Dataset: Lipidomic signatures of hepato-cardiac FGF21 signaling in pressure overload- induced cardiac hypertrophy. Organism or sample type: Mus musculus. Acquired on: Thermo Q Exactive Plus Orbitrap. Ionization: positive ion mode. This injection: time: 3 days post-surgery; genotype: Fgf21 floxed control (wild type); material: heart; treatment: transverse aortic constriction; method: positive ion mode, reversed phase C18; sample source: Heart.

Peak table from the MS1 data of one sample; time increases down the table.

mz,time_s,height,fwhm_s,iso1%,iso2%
195.123,18,1.6e5,10,-,-
335.163,26,8.2e4,6,-,-
442.336,32,1.2e6,9,-,-
242.175,32,7.6e5,5,-,-
341.247,32,5.5e5,7,-,-
258.170,32,3.1e5,6,-,-
260.185,34,1.3e6,7,-,-
187.144,34,1.3e6,6,-,-
160.133,34,1.2e6,5,-,-
184.169,34,1.0e6,10,-,-
302.196,34,7.8e5,7,-,-
328.196,34,7.2e5,7,-,-
232.154,34,6.9e5,7,-,-
226.159,34,6.7e5,7,-,-
151.096,34,6.1e5,8,-,-
158.154,34,5.3e5,7,-,-
218.138,34,5.2e5,5,-,-
372.222,34,5.1e5,7,-,-
284.206,34,5.0e5,7,-,-
284.170,34,4.6e5,7,-,-
328.232,34,4.1e5,11,-,-
298.185,34,3.5e5,11,-,-
388.233,34,3.2e5,8,-,-
240.180,34,2.9e5,9,-,-
342.212,34,2.7e5,11,-,-
152.070,34,2.6e5,8,-,-
370.242,34,2.2e5,8,-,-
228.159,34,1.7e5,6,-,-
164.107,34,1.5e5,9,-,-
376.268,36,1.0e6,9,-,-
189.097,36,9.6e5,8,-,-
577.372,36,6.4e5,8,-,-
180.138,36,5.2e5,8,-,-
330.227,36,4.6e5,9,-,-
222.149,36,4.2e5,8,-,-
169.046,36,3.3e5,8,-,-
344.242,36,2.7e5,10,-,-
286.201,36,2.4e5,8,-,-
284.185,36,2.3e5,10,-,-
300.216,36,2.0e5,10,-,-
355.288,36,1.7e5,17,-,-
211.133,36,1.7e5,14,-,-
244.190,36,1.6e5,10,-,-
167.107,36,1.5e5,11,-,-
356.243,36,1.5e5,16,-,-
318.227,36,1.5e5,12,-,-
274.201,36,1.4e5,8,-,-
328.212,36,1.4e5,12,-,-
237.148,36,1.1e5,18,-,-
181.122,36,9.2e4,23,-,-
342.227,36,9.2e4,14,-,-
171.067,38,7.2e5,8,-,-
358.258,38,5.3e5,11,-,-
188.077,38,3.8e5,8,-,-
226.180,38,3.5e5,11,-,-
809.539,38,2.8e5,8,106,-
302.232,38,2.1e5,11,-,-
338.253,38,2.1e5,8,-,-
195.138,38,1.6e5,12,-,-
372.274,38,1.6e5,14,-,-
370.258,38,1.5e5,14,-,-
360.289,38,1.2e5,12,-,-
156.149,38,1.2e5,16,-,-
382.258,38,1.0e5,10,-,-
267.013,38,8.9e4,8,-,-
360.274,40,9.3e5,8,-,-
717.958,40,6.6e5,6,-,-
384.274,40,6.1e5,8,-,-
340.248,40,5.5e5,8,-,-
540.029,40,5.1e5,8,104,-
300.253,40,1.2e5,8,-,-
253.179,40,1.2e5,10,-,-
474.285,40,1.1e5,19,-,-
362.305,40,1.1e5,12,-,-
314.268,40,1.0e5,21,-,-
386.290,42,1.1e6,6,-,-
495.342,42,6.1e5,10,-,-
616.463,42,2.8e5,10,-,-
330.263,42,2.6e5,15,-,-
314.196,42,2.2e5,14,-,-
329.005,42,1.9e5,14,-,-
327.008,42,1.8e5,6,-,-
386.253,42,1.5e5,12,-,-
406.243,42,1.0e5,17,-,-
328.284,42,9.8e4,8,-,-
213.215,42,9.1e4,136,-,-
430.316,42,6.9e4,17,-,-
360.180,44,4.5e5,9,-,-
356.279,44,2.1e5,14,-,-
167.118,44,1.7e5,40,-,-
269.211,44,9.2e4,21,-,-
288.289,46,1.2e6,7,18,-
348.325,46,9.1e5,8,25,-
573.367,46,3.1e5,6,-,-
228.268,46,2.1e5,6,-,-
476.319,46,1.9e5,10,-,-
634.422,46,1.6e5,9,148,-
316.284,46,1.5e5,8,-,-
430.279,46,1.1e5,13,-,-
438.321,48,4.8e5,7,-,-
214.253,48,4.3e5,5,-,-
244.263,48,2.8e5,7,-,-
400.269,48,1.9e5,9,-,-
297.242,48,1.2e5,34,-,-
295.226,48,1.2e5,13,-,-
358.295,50,7.2e5,7,-,-
420.310,50,5.1e5,11,-,-
294.242,50,1.1e5,17,-,-
408.347,51,1.1e6,7,-,-
163.075,51,8.2e5,7,-,-
388.212,51,7.3e5,7,-,-
321.242,51,7.2e5,7,-,-
422.362,51,6.0e5,9,-,-
230.248,51,3.9e5,7,-,-
272.258,51,2.9e5,7,-,-
382.295,51,2.4e5,7,-,-
366.300,51,2.2e5,7,-,-
256.263,51,2.0e5,7,-,-
464.337,51,1.8e5,7,-,-
319.226,51,1.8e5,7,-,-
394.331,51,9.2e4,7,-,-
406.331,51,9.1e4,9,-,-
380.315,51,8.7e4,7,-,-
578.039,53,1.3e6,7,104,-
866.555,53,8.1e5,7,95,-
433.781,53,3.4e5,7,52,-
518.324,53,2.3e5,7,-,-
704.515,53,2.1e5,7,-,-
660.489,53,2.0e5,9,-,-
402.320,53,1.0e5,11,-,-
280.263,55,7.1e5,8,-,-
296.258,55,6.8e5,8,-,-
343.331,55,4.9e5,8,-,-
390.321,55,4.3e5,12,-,-
436.305,55,3.5e5,10,-,-
572.436,55,3.4e5,8,-,-
384.310,55,3.3e5,12,-,-
256.299,55,2.6e5,9,-,-
269.247,55,1.8e5,6,-,-
327.253,55,1.7e5,10,-,-
404.336,55,1.5e5,12,-,-
318.315,55,9.4e4,15,-,-
420.295,55,7.1e4,23,-,-
510.282,57,1.3e6,10,22,-
374.341,57,1.0e6,8,-,-
205.086,57,7.2e5,6,-,-
399.250,57,5.9e5,8,20,-
484.384,57,4.6e5,8,-,-
300.326,57,4.6e5,6,-,-
528.410,57,4.0e5,8,-,-
486.355,57,4.0e5,8,-,-
466.352,57,2.9e5,6,-,-
376.356,57,2.7e5,10,-,-
500.371,57,2.3e5,12,-,-
342.227,57,7.9e4,19,-,-
355.283,59,1.4e6,8,22,-
494.324,59,1.2e6,8,26,-
425.774,59,1.2e6,6,48,-
432.368,59,7.7e5,11,26,-
395.276,59,7.0e5,6,22,-
417.332,59,5.3e5,6,-,-
314.305,59,4.8e5,6,-,-
440.357,59,4.7e5,8,-,-
396.332,59,4.7e5,8,-,-
400.305,59,4.6e5,10,-,-
373.294,59,3.8e5,6,-,-
428.336,59,3.0e5,8,-,-
474.415,59,2.9e5,9,-,-
431.347,59,2.6e5,9,-,-
200.201,59,2.4e5,6,-,-
357.299,59,2.4e5,6,-,-
316.320,59,1.8e5,8,-,-
460.399,59,1.7e5,9,-,-
374.325,59,1.7e5,6,-,-
420.368,59,1.6e5,6,-,-
446.383,59,1.3e5,11,-,-
184.073,59,1.3e5,9,-,-
370.331,59,7.0e4,26,-,-
341.304,59,6.6e4,15,-,-
722.504,61,1.1e6,5,40,-
502.292,61,8.2e5,5,-,-
570.355,61,7.0e5,9,33,-
242.284,61,3.2e5,7,-,-
352.305,61,3.0e5,5,-,-
380.336,61,2.4e5,7,-,-
542.426,61,1.9e5,11,-,-
482.420,61,1.6e5,7,-,-
688.520,61,1.4e5,11,-,-
316.284,61,1.1e5,13,-,-
410.326,61,7.7e4,16,-,-
781.982,63,7.2e5,5,89,-
542.321,63,5.3e5,11,33,-
521.656,63,4.9e5,5,110,-
504.575,63,2.8e5,7,63,-
504.826,63,2.4e5,7,-,-
291.252,63,2.0e5,7,-,-
336.309,63,1.6e5,7,-,-
588.314,63,1.6e5,7,-,-
339.288,63,1.2e5,7,-,-
187.061,63,7.3e4,270,-,-
504.353,63,6.7e4,9,-,-
490.337,63,6.6e4,9,-,-
284.170,63,6.1e4,311,-,-
386.326,64,9.1e5,9,24,-
340.320,64,8.1e5,3,-,-
478.292,64,5.5e5,7,25,-
482.323,64,4.5e5,7,-,-
672.432,64,4.0e5,7,130,-
611.712,64,2.4e5,5,-,-
372.346,64,2.2e5,5,-,-
1008.144,64,1.6e5,7,158,-
492.368,64,1.1e5,5,-,-
151.096,64,7.4e4,56,-,-
290.196,64,6.2e4,269,-,-
303.231,66,4.5e5,5,-,-
343.331,66,3.6e5,5,-,-
298.273,66,3.3e5,5,-,-
280.263,66,3.1e5,5,-,-
512.415,66,3.0e5,5,-,-
390.336,66,2.7e5,5,-,-
384.346,66,1.2e5,7,-,-
410.347,66,9.3e4,18,-,-
346.346,66,6.1e4,22,-,-
468.389,67,6.7e5,6,-,-
468.368,67,5.4e5,6,-,-
736.484,67,4.5e5,6,-,-
258.279,67,2.9e5,7,-,-
496.420,67,1.3e5,11,-,-
430.352,67,1.1e5,9,-,-
318.300,67,8.9e4,6,-,-
287.236,67,8.7e4,13,-,-
737.567,67,8.0e4,9,-,-
663.452,67,7.0e4,18,-,-
366.336,69,1.2e6,7,-,-
486.379,69,1.0e6,6,-,-
692.458,69,8.7e5,7,36,-
305.247,69,5.5e5,8,21,-
326.378,69,5.3e5,6,-,-
530.405,69,4.8e5,7,-,-
392.352,69,2.8e5,7,-,-
618.421,69,2.5e5,7,-,-
350.305,69,2.3e5,8,-,-
500.394,69,1.9e5,9,-,-
508.339,69,1.6e5,7,-,-
544.421,69,9.9e4,8,-,-
648.432,71,1.3e6,7,-,-
300.289,71,8.6e5,7,-,-
282.279,71,4.9e5,7,-,-
412.342,71,4.8e5,9,25,-
574.395,71,4.5e5,7,-,-
397.294,71,3.1e5,8,-,-
456.368,71,3.0e5,5,-,-
488.275,71,2.7e5,7,-,-
470.384,71,2.1e5,7,-,-
167.013,71,9.9e4,134,-,-
370.295,73,1.4e6,7,-,-
567.364,73,9.0e5,9,-,-
500.372,73,3.6e5,7,-,-
560.415,73,1.4e5,7,-,-
632.436,73,1.1e5,7,-,-
227.127,73,1.1e5,11,-,-
384.394,73,9.1e4,14,-,-
428.336,73,6.7e4,15,-,-
560.379,74,1.1e6,7,31,-
284.331,74,4.7e5,7,-,-
486.343,74,3.9e5,7,-,-
330.336,74,2.4e5,7,-,-
600.467,74,2.3e5,7,-,-
644.494,74,2.0e5,11,-,-
746.562,74,1.5e5,5,-,-
514.374,74,1.1e5,11,-,-
580.360,76,5.3e5,9,34,-
516.332,76,4.1e5,7,-,-
556.441,76,3.3e5,7,-,-
564.314,76,3.1e5,7,-,-
184.073,76,2.9e5,7,-,-
580.291,76,2.6e5,7,-,-
442.316,76,2.4e5,11,-,-
702.535,76,1.8e5,11,-,-
516.389,76,1.3e5,9,-,-
184.071,76,1.0e5,7,-,-
558.400,76,6.2e4,12,-,-
516.352,78,7.1e5,7,-,-
476.373,78,5.9e5,6,29,-
616.384,78,3.8e5,5,-,-
512.415,78,3.6e5,7,-,-
696.444,78,3.0e5,7,-,-
302.305,78,2.9e5,7,-,-
658.509,78,2.4e5,8,26,-
195.123,78,1.9e5,27,-,-
210.112,78,7.7e4,151,-,-
170.096,78,6.9e4,149,-,-
402.357,80,1.3e6,8,-,-
544.337,80,8.1e5,8,28,-
652.418,80,5.6e5,6,30,-
468.389,80,4.5e5,8,-,-
548.371,80,3.7e5,11,29,-
614.483,80,2.5e5,8,38,-
398.290,80,2.2e5,8,-,-
923.570,80,2.0e5,6,142,-
500.357,80,1.6e5,5,-,-
560.310,80,9.6e4,7,-,-
342.336,81,1.2e6,4,-,-
472.326,81,2.7e5,8,-,-
372.347,81,2.6e5,8,-,-
575.620,81,1.8e5,9,51,-
446.383,81,1.5e5,5,-,-
575.370,81,1.5e5,11,94,-
766.825,81,1.2e5,7,173,-
355.288,81,1.0e5,91,-,-
705.770,81,8.7e4,5,180,-
346.331,81,6.8e4,5,-,-
312.201,81,6.1e4,128,-,-
608.392,82,8.3e5,5,29,25
336.325,82,4.6e5,5,25,-
540.366,82,3.8e5,7,-,-
270.315,82,2.9e5,5,-,-
570.457,82,2.9e5,7,35,-
399.394,82,2.7e5,5,-,-
273.228,82,9.6e4,63,-,-
425.368,82,7.2e4,6,-,-
480.308,84,7.4e5,5,27,-
470.384,84,7.4e5,6,28,-
439.425,84,2.8e5,8,34,-
380.337,84,2.2e5,6,-,-
502.388,84,2.2e5,6,-,-
408.368,84,1.6e5,6,-,-
646.408,84,1.3e5,5,-,-
410.374,84,1.2e5,6,-,-
428.299,84,6.1e4,8,-,-
564.366,85,7.7e5,6,34,23
352.321,85,6.0e5,6,23,-
526.431,85,2.7e5,7,26,-
397.378,85,1.4e5,6,-,-
453.441,85,1.0e5,6,-,-
396.358,85,7.3e4,5,-,-
681.343,87,6.9e5,5,-,-
710.394,87,5.9e5,5,39,-
695.358,87,5.8e5,5,-,-
480.344,87,5.1e5,6,27,-
482.405,87,2.6e5,9,28,-
752.405,87,2.5e5,5,-,-
364.341,87,1.0e5,7,-,-
790.531,87,7.8e4,4,-,-
328.233,87,6.5e4,65,-,-
336.310,88,1.1e5,6,-,-
628.500,88,7.7e4,9,-,-
464.373,88,6.2e4,4,-,-
520.340,89,6.7e5,5,24,22
482.361,89,5.9e5,6,22,-
746.505,89,1.2e5,4,36,-
275.258,89,7.4e4,4,-,-
328.321,89,6.2e4,6,-,-
412.379,90,8.1e5,4,24,-
420.332,90,9.5e4,4,-,-
448.363,90,6.5e4,5,-,-
414.358,91,7.1e5,11,26,-
438.298,91,6.1e5,5,21,-
486.394,91,1.6e5,3,-,-
286.310,92,2.0e5,11,20,-
356.352,93,1.8e5,5,21,-
702.479,93,1.7e5,5,42,-
708.954,93,4.0e5,5,82,-
476.314,93,3.6e5,4,26,34
508.377,93,1.3e5,5,-,-
536.371,93,7.7e4,5,-,-
504.345,93,7.4e4,4,-,-
468.309,94,6.1e4,4,-,-
440.373,95,2.2e5,7,27,-
478.389,95,1.4e5,10,35,-
464.314,96,3.0e5,5,27,-
658.453,97,2.0e5,5,32,-
344.316,97,6.4e4,5,-,-
354.336,97,8.8e4,9,-,-
455.334,97,8.7e4,4,-,-
650.439,97,7.0e4,9,39,-
760.578,98,7.3e4,4,-,-
710.443,99,2.1e5,5,124,-
432.287,99,1.6e5,5,-,-
533.084,99,1.1e5,6,58,-
1065.161,99,6.9e4,6,118,-
568.442,99,6.9e4,3,-,-
421.415,99,6.2e4,3,-,-
394.353,100,1.3e5,6,-,-
533.335,100,1.3e5,5,35,-
422.384,100,9.2e4,13,-,-
195.123,101,1.6e5,3,-,-
716.552,101,1.1e5,4,-,-
614.427,101,1.8e5,5,32,-
300.289,103,3.2e5,4,19,-
672.526,103,1.4e5,5,38,-
358.368,103,2.5e5,5,25,-
382.368,103,1.2e5,6,-,-
378.357,103,8.1e4,6,-,-
350.326,103,7.4e4,5,-,-
646.416,103,6.3e4,18,-,-
312.362,104,3.5e5,4,20,-
774.593,104,6.6e4,4,-,-
628.499,105,2.0e5,5,30,-
427.302,106,1.0e5,3,-,-
